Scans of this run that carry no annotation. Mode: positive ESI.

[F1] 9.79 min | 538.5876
strong (>30%): 538.5905
medium (5-30%): 254.2797 255.2861 264.2731 268.3078 270.3105 282.3149 484.1277 520.5792 536.5701

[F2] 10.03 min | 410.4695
strong (>30%): 109.1022 124.9996 130.1610 158.1835 175.1086 214.2566 252.2669 298.1602 374.2917 410.4685

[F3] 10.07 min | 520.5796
strong (>30%): 520.5809
medium (5-30%): 149.0280 258.2837 268.3078 298.2985 322.2540 336.3564 382.3644 424.4111 461.3465

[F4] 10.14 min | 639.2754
strong (>30%): 223.0483 271.2043 279.1129 280.1160
medium (5-30%): 147.1170 215.1414 286.3159 335.1739 336.1819 527.1455

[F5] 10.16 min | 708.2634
strong (>30%): 184.0732 667.2355 668.2385 669.2350
medium (5-30%): 185.0759 186.0762 510.5597 670.2349 685.2452 708.2612

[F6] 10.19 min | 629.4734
strong (>30%): 629.4775
medium (5-30%): 124.0883 157.1059 207.9986 252.2780 311.2520 317.2137 355.2791 373.2397 499.4504

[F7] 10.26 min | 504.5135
strong (>30%): 504.5150
medium (5-30%): 121.1064 124.0873 134.9676 135.9856 149.1327 164.0377 171.8971 411.8000 461.3287

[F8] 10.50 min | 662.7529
strong (>30%): 659.5154 662.7516
medium (5-30%): 229.1611 277.2147 360.1812 377.3227 393.3363 436.9646 510.5583 660.5288

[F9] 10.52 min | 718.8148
strong (>30%): 438.4999 718.8183
medium (5-30%): 184.0722 239.2475 283.3039 439.5061 494.5689 511.5643 580.5317 716.8010

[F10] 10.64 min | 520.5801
strong (>30%): 520.5788
medium (5-30%): 177.0133 242.2893 250.2474 264.2606 266.2830 362.4471 391.2082 518.4501 518.5609

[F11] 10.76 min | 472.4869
strong (>30%): 472.4881
medium (5-30%): 104.0744 133.1033 150.1001 187.1188 203.1481 255.2801 313.2684 361.1507 429.2735

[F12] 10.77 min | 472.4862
strong (>30%): 472.4868
medium (5-30%): 47.9211 123.9155 130.0660 151.1464 162.1054 204.1207 286.3158 311.3148 403.2355

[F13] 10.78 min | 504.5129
strong (>30%): 501.5115 504.5186
medium (5-30%): 105.0763 110.0796 135.1150 147.0784 189.1251 285.3009 327.2220 502.6089

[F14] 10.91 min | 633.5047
strong (>30%): 633.5065
medium (5-30%): 137.1047 141.1655 280.2589 291.2509 396.2291 430.1629 510.5634 562.5507 631.4861

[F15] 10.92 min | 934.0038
strong (>30%): 438.5004 510.5616 511.5634
medium (5-30%): 424.4416 439.4969 502.4886 508.5833 509.5789 510.3256 512.5621

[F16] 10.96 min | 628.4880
strong (>30%): 560.4990
medium (5-30%): 93.0897 296.3344 494.5343 510.5863 538.2327 561.5006 562.5030 625.3862 626.5748

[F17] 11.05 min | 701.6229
strong (>30%): 184.1288 701.6219
medium (5-30%): 93.0874 125.0369 163.0549 166.1511 185.1321 522.3768 640.6838 685.6456

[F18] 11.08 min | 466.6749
strong (>30%): 466.6757
medium (5-30%): 464.6571
weak (<5%): 141.0598 199.1521 200.2506 285.1764 417.4585 447.4105 457.1390 464.4494

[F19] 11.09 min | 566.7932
strong (>30%): 262.3313 280.3424 510.7117 549.5109 564.7756 566.7952
medium (5-30%): 196.1949 285.1831 511.7175 520.7408

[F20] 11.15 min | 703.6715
strong (>30%): 184.0985
medium (5-30%): 104.1214 124.1067 166.1188 183.8016 185.0997 186.1035 273.1933 373.1234 502.5999

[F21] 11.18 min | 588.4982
strong (>30%): 588.4961
medium (5-30%): 137.1190 167.1274 264.2634 265.1042 359.2158 408.3420 469.7603 510.5875 586.5048

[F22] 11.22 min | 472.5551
strong (>30%): 472.5561
medium (5-30%): 134.0919 470.4442
weak (<5%): 49.9891 105.1036 236.9991 239.0847 339.2687 340.2702 435.5103

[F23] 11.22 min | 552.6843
strong (>30%): 254.3181 270.3162 550.6705 550.7023
medium (5-30%): 109.1194 226.2831 296.3704 298.3475 311.3378 552.6885

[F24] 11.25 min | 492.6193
strong (>30%): 123.1157 124.1046 176.0982 228.2585 240.3049 242.2832 254.3183 434.0012 490.3912 490.5990

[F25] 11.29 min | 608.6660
strong (>30%): 282.3146 283.3161 284.2906
medium (5-30%): 268.2997 283.2625 296.3310 482.5266 520.5784 522.5844 608.6694

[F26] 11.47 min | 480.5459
strong (>30%): 480.5451
medium (5-30%): 478.5287
weak (<5%): 123.1151 127.1372 254.2812 258.2788 282.2789 282.3136 436.4874 437.4910

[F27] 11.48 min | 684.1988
strong (>30%): 149.0459 239.0923 355.0644 359.0291 429.0844 615.4888 616.4911
medium (5-30%): 222.0762 223.0602 225.0429

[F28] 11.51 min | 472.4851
strong (>30%): 469.5409 472.4853
medium (5-30%): 98.1149 110.0731 116.0690 245.2919 313.9606 322.3278 456.2677 469.4002

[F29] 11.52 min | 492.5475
strong (>30%): 242.2821 492.5471
medium (5-30%): 128.9324 254.2879 267.1490 270.3134 305.0608 365.0961 478.5302 490.5303

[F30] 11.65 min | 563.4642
strong (>30%): 282.3143 510.5599 520.5823
medium (5-30%): 123.1006 149.0222 254.2898 296.3455 478.5261 560.5449 563.4657

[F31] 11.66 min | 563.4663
strong (>30%): 254.2783 282.3151 510.5609
medium (5-30%): 95.0862 209.1528 264.2631 269.2986 355.2217 520.5768 563.4650

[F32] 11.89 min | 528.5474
strong (>30%): 254.2820 282.2769 525.5827 528.5472
medium (5-30%): 199.2174 255.2903 269.3034 273.2957 282.3139 283.3135

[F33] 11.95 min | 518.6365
strong (>30%): 124.1030 147.0851 256.3033 278.2077 279.1436 323.8258 388.3169 475.3582 515.4370 516.5797

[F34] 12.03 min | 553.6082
strong (>30%): 254.2831 282.3139
medium (5-30%): 255.2855 268.2971 464.5169 492.5484 493.5588 534.5590 550.5929 551.5923

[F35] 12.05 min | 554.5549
strong (>30%): 254.2816 282.3125
medium (5-30%): 255.2881 268.2979 283.3156 298.3107 464.5076 535.5565 552.5989 554.5629

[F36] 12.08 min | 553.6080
strong (>30%): 254.2813 255.2837 282.3144 283.3187 464.5215 492.5465 535.5576 550.5867
medium (5-30%): 550.6217 551.5898

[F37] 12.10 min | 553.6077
strong (>30%): 254.2832 282.3149
medium (5-30%): 226.2497 255.2849 268.2985 283.3173 464.5203 492.5475 493.5524 550.5869

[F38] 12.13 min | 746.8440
strong (>30%): 164.0064 466.5295 467.5387 605.5419 606.5479 703.4550 746.8434
medium (5-30%): 231.1284 361.2695 744.8229

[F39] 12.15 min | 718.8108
strong (>30%): 718.8157
medium (5-30%): 96.0875 286.3145 389.0078 466.5250 510.5512 539.5868 576.5001 577.5029 716.8018

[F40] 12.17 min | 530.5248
strong (>30%): 125.0418 135.0014 165.1613 254.2796 286.3117 302.1446 524.4625 527.5928 528.5487 530.5319

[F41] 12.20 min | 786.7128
strong (>30%): 184.0979
medium (5-30%): 123.1337 185.1048 186.1030 187.1676 238.1302 277.2111 624.7266 784.6945 786.7040

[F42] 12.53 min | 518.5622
strong (>30%): 518.5624
medium (5-30%): 124.0883 221.1614 242.2948 250.0447 293.2733 308.8372 427.4427 470.2808 488.5076

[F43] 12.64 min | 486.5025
strong (>30%): 486.4987
medium (5-30%): 118.0887 124.0858 205.1698 245.0961 282.2768 345.2698 352.6629 417.2413 427.2812

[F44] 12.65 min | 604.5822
strong (>30%): 124.0858 282.3132 284.2956 482.5240
medium (5-30%): 125.1353 141.1252 285.3125 408.4471 493.2891 602.5555

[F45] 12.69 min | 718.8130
strong (>30%): 718.8139
medium (5-30%): 123.0803 149.0713 184.0712 353.3611 482.5293 494.5667 591.5410 612.6205 716.7993

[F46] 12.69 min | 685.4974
strong (>30%): 617.5042 618.5156 619.5165
medium (5-30%): 125.0841 264.3107 409.3303 486.4651 510.5623 683.5756 683.7584

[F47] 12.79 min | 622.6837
strong (>30%): 252.2650 254.2843 264.2667 265.2724 282.3157 520.5771 619.6054
medium (5-30%): 494.5785 510.5609 521.5851

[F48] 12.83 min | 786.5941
strong (>30%): 184.0711
medium (5-30%): 185.0769 480.5608 494.5652 510.5601 511.5671 725.5530 726.5660 783.7309 786.5991

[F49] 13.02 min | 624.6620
strong (>30%): 254.2858 264.2663 282.2795
medium (5-30%): 236.2393 265.2699 266.2838 282.3156 510.5619 520.5859 622.0300

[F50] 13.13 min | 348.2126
strong (>30%): 148.0870 230.1387
medium (5-30%): 114.0777 157.8716 186.9146 206.1344 231.1400 231.1710 242.0871 293.1367

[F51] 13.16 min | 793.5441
strong (>30%): 184.0720 725.5555
medium (5-30%): 125.0032 185.0762 666.4841 667.4884 726.5621 727.5576
weak (<5%): 723.5024 789.6287

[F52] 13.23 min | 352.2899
strong (>30%): 184.0727 264.2672
medium (5-30%): 124.9997 185.0766 230.1397 256.2612 265.2691
weak (<5%): 231.1244 231.1433 293.1438

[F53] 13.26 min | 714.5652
strong (>30%): 184.0723
medium (5-30%): 100.1118 120.0692 185.0753 337.2799 575.5001 576.5057 577.4993 703.5728 704.5685

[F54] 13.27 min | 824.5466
strong (>30%): 184.0716 725.5522
medium (5-30%): 162.9571 186.0756 264.2635 666.4895 666.5902 726.5553 765.4856 824.5506

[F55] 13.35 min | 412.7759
strong (>30%): 337.2034 371.2630 380.2684
medium (5-30%): 184.0712 264.2612 271.1476 339.2172 362.2580 362.7577 371.7664

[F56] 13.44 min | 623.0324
strong (>30%): 395.9711 398.9242 407.9312 422.9170 434.1380 444.7049 469.2507 539.9963 567.9144 623.0324

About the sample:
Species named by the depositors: Pseudomonas aeruginosa group
MS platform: maXis
Setting: pH 7.5
Material: sputum culture in artificial CF medium
Study: WinCF pH Experiments
